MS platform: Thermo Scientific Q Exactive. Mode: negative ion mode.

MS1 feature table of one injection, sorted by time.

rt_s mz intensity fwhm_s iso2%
1031 155.033 4.2e5 5 -
1031 756.982 2.9e5 3 -
1031 529.985 2.6e5 5 -
1031 856.944 2.6e5 2 -
1031 551.450 1.4e5 4 -
1031 732.015 1.3e5 2 -
1032 562.970 4.5e5 3 -
1032 669.976 3.6e5 2 -
1032 97.027 3.2e5 5 -
1032 365.964 2.7e5 3 -
1032 966.958 1.6e5 2 -
1032 687.019 4.9e5 7 -
1032 905.013 3.2e5 3 -
1032 633.537 2.3e5 3 -
1032 768.965 1.6e5 2 -
1032 140.009 1.5e5 3 -
1032 769.022 4.8e5 3 -
1032 728.020 4.6e5 4 -
1032 522.011 4.6e5 5 -
1032 962.048 4.4e5 6 -
1032 492.005 1.0e5 2 -
1033 792.980 4.9e5 2 -
1033 674.538 4.0e5 4 -
1033 722.460 3.6e5 8 -
1033 711.472 2.9e5 4 -
1033 542.007 2.1e5 4 -
1033 390.034 4.7e5 8 -
1033 944.506 4.2e5 9 -
1033 985.508 3.8e5 6 -
1033 741.006 3.7e5 4 -
1033 799.968 3.6e5 4 -
1033 757.041 3.2e5 2 -
1033 621.998 3.2e5 2 -
1033 741.978 3.2e5 2 -
1033 410.003 3.0e5 8 -
1033 730.476 1.1e5 2 -
1033 987.011 3.4e5 3 -
1033 561.974 3.0e5 2 -
1033 767.982 2.9e5 5 -
1033 910.992 2.6e5 4 -
1033 648.474 1.5e5 2 -
1034 956.487 4.4e5 2 -
1034 605.016 4.1e5 5 -
1034 82.030 3.9e5 3 -
1034 113.993 3.9e5 2 -
1034 973.528 3.5e5 3 -
1034 715.983 3.4e5 2 -
1034 91.030 3.3e5 2 -
1034 86.025 3.2e5 2 -
1034 374.005 3.1e5 2 -
1034 915.986 2.7e5 5 -
1034 793.477 1.7e5 1 -
1034 346.009 1.6e5 5 -
1034 563.513 5.0e5 3 -
1034 797.542 4.7e5 6 -
1034 897.943 2.8e5 5 -
1034 580.996 1.7e5 4 -
1034 755.997 1.6e5 3 -
1034 555.016 1.5e5 4 -
1034 840.969 4.1e5 2 -
1034 674.979 3.9e5 1 -
1034 468.707 4.0e5 9 -
1034 469.361 2.7e5 4 -
1034 769.523 1.0e5 2 -
1035 810.023 4.6e5 2 -
1035 636.493 3.8e5 2 -
1035 156.001 2.7e5 3 -
1035 874.986 3.8e5 3 -
1035 945.008 3.1e5 4 -
1035 776.008 2.5e5 2 -
1035 551.449 1.4e5 4 -
1035 639.956 4.9e5 1 -
1035 592.029 4.8e5 5 -
1035 141.966 4.6e5 14 -
1035 676.993 4.4e5 2 -
1035 561.975 3.4e5 1 -
1035 653.003 3.2e5 4 -
1035 509.986 3.1e5 2 -
1035 726.978 3.0e5 3 -
1035 828.989 2.7e5 7 -
1035 895.018 2.3e5 2 -
1035 344.811 1.6e5 20 -
1035 227.004 1.6e5 7 -
1035 881.970 1.4e5 3 -
1036 541.979 4.9e5 2 -
1036 879.543 4.7e5 2 -
1036 735.005 4.0e5 2 -
1036 171.028 3.5e5 2 -
1036 520.973 2.9e5 2 -
1036 660.954 2.7e5 2 -
1036 706.486 1.6e5 3 -
1036 280.978 1.6e5 9 -
1036 550.619 1.5e5 4 -
1036 774.973 1.4e5 5 -
1036 815.941 1.3e5 3 -
1036 248.996 1.2e5 5 -
1036 603.973 4.5e5 3 -
1036 488.983 3.0e5 3 -
1036 539.993 1.6e5 2 -
1036 788.488 1.5e5 5 -
1036 800.468 1.5e5 4 -
1036 747.485 1.4e5 4 -
1036 658.493 1.1e5 2 -
1036 799.969 4.8e5 2 -
1036 616.986 3.9e5 3 -
1036 632.951 3.8e5 5 -
1036 487.001 3.3e5 3 -
1036 796.958 3.0e5 2 -
1036 128.005 2.8e5 12 -
1036 643.978 2.6e5 2 -
1036 704.001 1.4e5 3 -
1037 717.965 4.6e5 3 -
1037 804.462 4.0e5 4 -
1037 787.988 3.8e5 3 -
1037 676.964 3.6e5 5 -
1037 612.001 3.2e5 4 -
1037 942.940 2.6e5 3 -
1037 732.013 2.5e5 2 -
1037 774.940 2.5e5 2 -
1037 703.010 2.3e5 2 -
1037 594.961 4.0e5 4 -
1037 758.966 3.8e5 3 -
1037 669.968 3.7e5 5 -
1037 480.967 3.2e5 2 -
1037 583.481 2.8e5 2 -
1037 741.981 2.6e5 2 -
1037 742.956 2.5e5 4 -
1037 934.952 1.9e5 3 -
1037 447.967 1.4e5 4 -
1037 198.975 1.0e5 3 -
1037 554.991 4.9e5 5 -
1037 183.013 4.5e5 9 -
1037 918.978 4.1e5 4 -
1037 688.944 3.5e5 3 -
1037 681.458 2.9e5 5 -
1037 628.965 2.6e5 4 -
1037 640.456 2.5e5 3 -
1037 650.988 2.3e5 3 -
1037 464.469 1.4e5 3 -
1037 587.964 1.4e5 5 -
1037 554.460 1.4e5 2 -
1037 711.469 1.3e5 2 -
1038 524.966 4.4e5 5 -
1038 710.968 3.5e5 5 -
1038 551.975 2.4e5 2 -
1038 344.812 1.2e5 4 -
1038 180.931 2.7e5 12 -
1038 624.482 2.3e5 4 -
1038 636.463 1.4e5 5 -
1038 612.947 9.8e4 3 -
1038 117.020 7.2e4 2 -
1038 553.960 4.4e5 2 -
1038 720.950 4.3e5 2 -
1038 483.965 4.2e5 3 -
1038 390.000 3.9e5 4 -
1038 422.968 3.8e5 3 -
1038 500.977 3.5e5 3 -
1038 786.921 3.1e5 2 -
1038 602.976 2.9e5 2 -
1038 72.009 2.9e5 16 -
1038 599.955 2.6e5 3 -
1038 607.470 2.6e5 2 -
1038 327.999 2.6e5 2 -
1038 262.876 2.4e5 29 -
1038 689.474 2.3e5 5 -
1038 430.984 2.1e5 2 -
1038 838.953 1.9e5 2 -
1038 599.453 1.1e5 2 -
1038 442.964 3.9e5 3 -
1038 557.953 3.5e5 4 -
1038 331.000 3.4e5 5 -
1038 860.937 3.0e5 2 -
1038 512.957 2.9e5 4 -
1038 520.972 2.2e5 1 -
1038 606.998 2.0e5 2 -
1038 555.014 9.9e4 2 -
1039 322.995 4.7e5 5 -
1039 120.017 4.1e5 3 -
1039 180.041 3.8e5 2 -
1039 630.959 3.8e5 3 -
1039 712.962 3.7e5 3 -
1039 166.993 2.5e5 15 -
1039 756.951 2.5e5 4 -
1039 181.035 2.4e5 2 -
1039 794.966 2.3e5 2 -
1039 704.918 2.2e5 4 -
1039 136.991 2.2e5 1 -
1039 606.943 2.1e5 2 -
1039 722.951 2.0e5 2 -
1039 578.951 1.9e5 2 -
1039 181.090 1.7e5 4 -
1039 544.939 1.1e5 4 -
1039 458.966 1.0e5 2 -
1039 552.926 1.0e5 3 -
1039 376.963 1.0e5 3 -
1039 180.037 4.7e5 5 -
1039 412.966 4.5e5 6 -
1039 674.949 3.2e5 3 -
1039 265.075 3.0e5 3 -
1039 622.915 2.9e5 4 -
1039 778.934 2.6e5 3 -
1039 345.218 1.1e5 2 -
1039 404.980 9.3e4 3 -
1039 227.005 3.1e5 3 -
1039 248.996 2.2e5 3 -
1039 509.967 1.9e5 2 -
1039 336.971 1.5e5 3 -
1039 267.091 9.7e4 2 -
1039 314.968 7.4e4 4 -
1040 548.956 3.9e5 4 -
1040 696.931 3.3e5 3 -
1040 261.979 2.4e5 10 -
1040 505.960 2.4e5 4 -
1040 475.950 2.3e5 4 -
1040 524.937 1.7e5 4 -
1040 156.005 1.7e5 2 -
1040 484.919 1.5e5 3 -
1040 662.907 1.5e5 3 -
1040 123.026 1.4e5 2 -
1040 451.946 1.4e5 2 -
1040 141.235 1.3e5 2 -
1040 566.924 7.7e4 2 -
1040 533.949 5.7e4 2 -
1040 245.997 3.8e5 9 -
1040 556.944 3.3e5 4 -
1040 264.008 2.9e5 8 -
1040 614.929 2.6e5 2 -
1040 87.009 2.5e5 4 -
1040 121.014 2.4e5 3 -
1040 462.937 2.3e5 2 -
1040 298.931 4.8e5 13 -
1040 386.942 4.7e5 6 -
1040 384.951 4.6e5 5 -
1040 466.953 4.3e5 4 -
1040 380.935 3.4e5 6 -
1040 346.010 3.3e5 3 -
1040 240.973 2.5e5 4 -
1040 470.925 2.3e5 2 -
1040 486.982 2.2e5 4 -
1040 600.933 1.8e5 1 -
1040 148.061 1.6e5 2 -
1040 592.946 1.5e5 4 -
1040 424.982 1.4e5 3 -
1041 91.030 3.0e5 2 -
1041 436.928 2.5e5 6 -
1041 532.925 2.4e5 4 -
1041 82.030 2.0e5 3 -
1041 92.025 1.9e5 1 -
1041 518.930 1.6e5 5 -
1041 442.935 1.6e5 3 -
1041 103.040 1.4e5 4 -
1041 136.051 1.4e5 6 -
1041 574.910 1.1e5 2 -
1041 330.989 2.6e5 6 -
1041 540.912 2.5e5 3 -
1041 276.950 2.4e5 5 -
1041 114.980 1.7e5 5 -
1041 157.087 1.7e5 39 -
1041 510.943 1.5e5 2 -
1041 158.970 3.1e5 5 -
1041 474.941 3.0e5 4 -
1041 329.979 2.9e5 7 -
1041 196.994 2.7e5 3 -
1041 162.940 2.5e5 2 -
1041 100.004 2.0e5 3 -
1041 141.966 1.9e5 5 -
1041 232.979 1.7e5 2 -
1041 200.023 1.3e5 2 -
1041 580.905 1.1e5 2 -
1042 450.922 2.6e5 3 -
1042 235.953 2.3e5 2 -
1042 154.947 2.3e5 4 -
1042 278.000 2.2e5 2 -
1042 247.976 2.0e5 10 -
1042 353.949 1.5e5 4 -
1042 410.904 1.4e5 4 -
1042 97.000 1.3e5 3 -
1042 492.906 1.0e5 3 -
1042 576.889 9.9e4 2 -
1042 99.038 2.7e5 5 -
1042 98.974 2.6e5 6 -
1042 143.999 2.3e5 15 -
1042 280.968 2.0e5 7 -
1042 179.976 2.0e5 18 -
1042 101.011 1.9e5 13 -
1042 369.971 1.5e5 3 -
1042 283.023 1.2e5 3 -
1042 330.963 3.5e5 6 -
1042 145.971 2.6e5 3 -
1042 156.005 2.0e5 37 -
1042 96.939 1.4e5 3 -
1042 287.969 1.4e5 7 -
1042 496.948 1.4e5 5 -
1042 346.937 1.2e5 3 -
1042 264.953 1.0e5 4 -
1042 564.874 1.0e5 2 -
1042 392.938 3.7e5 6 -
1042 76.970 3.4e5 8 -
1042 248.985 3.3e5 8 -
1042 354.924 2.5e5 7 -
1042 232.965 1.4e5 6 -
1042 121.039 1.0e5 3 -
1042 326.908 9.8e4 4 -
1042 452.901 8.9e4 3 -
1042 424.898 8.8e4 3 -
1042 416.899 8.6e4 2 -
1042 328.901 8.6e4 1 -
1042 137.024 7.9e4 4 -
1043 244.963 3.9e5 8 -
1043 376.906 2.8e5 9 -
1043 388.922 2.2e5 7 -
1043 458.909 2.0e5 5 -
1043 194.906 1.8e5 4 -
1043 92.025 1.6e5 3 -
1043 162.077 1.5e5 9 -
1043 271.946 1.3e5 4 -
1043 402.916 1.3e5 2 -
1043 242.965 1.2e5 9 -
1043 414.945 1.1e5 2 -
1043 288.978 1.0e5 2 -
1043 84.009 8.7e4 1 -
1043 157.053 6.4e4 2 -
1043 141.067 4.1e5 1 -
1043 135.050 1.7e5 6 -
1043 332.943 1.2e5 2 -
1043 84.991 1.1e5 12 -
1043 134.036 1.1e5 4 -
1043 117.929 1.1e5 6 -
1043 249.956 8.7e4 2 -
1043 120.038 4.4e5 12 -
1043 95.025 2.0e5 23 -
1043 438.907 1.5e5 4 -
1043 330.880 1.1e5 12 -
1043 160.935 1.0e5 1 -
1043 87.020 1.0e5 4 -
1043 119.076 7.7e4 8 -
1043 127.040 7.2e4 2 -
1044 306.919 3.5e5 11 -
1044 99.038 2.1e5 8 -
1044 181.089 1.6e5 4 -
1044 244.905 1.2e5 7 -
1044 158.939 2.4e5 5 -
1044 389.291 1.2e5 23 -
1044 238.958 9.0e4 3 -
1044 284.962 8.7e4 2 -
1044 392.880 7.7e4 2 -
1044 310.877 7.6e4 3 -
1044 248.960 3.5e5 13 -
1044 268.924 1.7e5 11 -
1044 135.045 1.6e5 4 -
1044 362.972 8.2e4 3 -
1044 203.032 6.4e4 4 -
1045 98.025 2.2e5 25 -
1045 91.030 2.1e5 2 -
1045 98.975 2.1e5 11 -
1045 82.030 2.0e5 3 -
1045 107.036 1.9e5 3 -
1045 107.025 1.7e5 2 -
1045 100.004 1.7e5 3 -
1045 97.041 1.1e5 2 -
1045 346.911 9.4e4 8 -
1045 412.883 8.2e4 6 -
1045 154.940 7.2e4 15 -
1045 390.901 6.0e4 3 -
1045 101.981 2.0e5 22 -
1045 82.003 1.9e5 3 -
1045 99.037 1.9e5 7 -
1045 178.934 1.2e5 6 -
1045 206.975 9.3e4 3 -
1045 169.087 8.6e4 2 -
1045 262.929 7.4e4 4 -
1045 264.908 2.1e5 13 -
1045 223.126 1.9e5 4 -
1045 181.086 1.7e5 6 -
1045 122.036 1.2e5 3 -
1045 353.940 7.5e4 4 -
1045 388.019 6.7e4 2 -
1045 247.104 5.7e4 3 -
1046 294.903 4.1e5 12 -
1046 101.024 3.7e5 16 -
1046 206.950 2.4e5 12 -
1046 400.867 1.1e5 12 -
1046 180.977 1.0e5 13 -
1046 226.002 8.5e4 7 -
1046 308.898 6.9e4 2 -
1046 202.952 6.6e4 6 -
1046 224.916 4.0e5 15 -
1046 87.045 3.7e5 10 -
1046 201.020 3.2e5 23 -
1046 164.978 2.8e5 13 -
1046 334.896 1.9e5 10 -
1046 278.932 1.8e5 14 -
1046 356.904 1.5e5 12 -
1046 222.914 1.5e5 6 -
1046 117.056 8.0e4 8 -
1046 146.024 7.8e4 32 -
1046 322.950 6.5e4 7 -
1046 123.057 6.4e4 2 -
1046 151.043 5.7e4 2 -
1046 272.921 2.5e5 12 -
